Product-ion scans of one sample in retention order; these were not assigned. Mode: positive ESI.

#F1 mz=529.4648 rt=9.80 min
{[89.058, 1000] [133.084, 302] [134.087, 169] [165.052, 82] [177.109, 101] [203.106, 125] [221.117, 596] [235.173, 258] [259.168, 127] [371.226, 189] [372.231, 357] [399.322, 100] [424.331, 135] [479.311, 50] [512.386, 467] [513.387, 174] [529.462, 458]}

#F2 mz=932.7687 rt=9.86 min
{[89.062, 80] [269.209, 166] [270.316, 1000] [271.318, 278] [521.895, 26] [538.322, 75] [576.510, 64] [724.456, 33] [932.758, 158]}

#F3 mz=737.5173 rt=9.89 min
{[76.076, 1000] [177.092, 51] [535.301, 112] [552.781, 82] [619.637, 170] [663.449, 87] [691.451, 34]}

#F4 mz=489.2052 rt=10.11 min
{[123.042, 382] [195.100, 795] [246.090, 547] [453.231, 238] [489.203, 1000]}

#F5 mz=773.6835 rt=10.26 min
{[76.076, 1000] [250.151, 159] [475.013, 71] [569.297, 44] [737.482, 64] [756.634, 64]}

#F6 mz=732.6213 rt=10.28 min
{[89.061, 341] [102.983, 170] [120.996, 1000] [133.084, 97] [177.111, 40] [184.076, 256] [301.272, 111] [591.538, 67]}

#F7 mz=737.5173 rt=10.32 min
{[75.052, 146] [76.075, 1000] [171.066, 171] [360.267, 230] [519.306, 188] [597.488, 212] [737.508, 59]}

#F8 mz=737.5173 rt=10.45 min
{[76.076, 1000] [267.274, 89] [298.350, 255]}

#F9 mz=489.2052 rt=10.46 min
{[195.101, 388] [453.224, 1000]}

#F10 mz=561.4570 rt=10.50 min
{[136.111, 195] [150.099, 514] [199.148, 574] [207.100, 434] [217.087, 796] [244.114, 1000] [291.161, 590] [371.193, 396] [390.347, 845] [477.394, 356] [526.891, 425] [561.450, 418]}

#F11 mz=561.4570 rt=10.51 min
{[206.903, 119] [369.314, 285] [380.215, 386] [456.227, 360] [525.888, 1000]}

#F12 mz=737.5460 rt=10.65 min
{[76.075, 1000] [434.208, 42] [552.327, 120] [663.452, 416] [737.548, 63]}

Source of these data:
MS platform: 6560 Q-TOF LC/MS
Study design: Untargeted LC-HRMS lipidomics platform applied to zebrafish liver tissue.
Run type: pooled QC
Title: Lipidomics of zebrafish liver tissues
MassIVE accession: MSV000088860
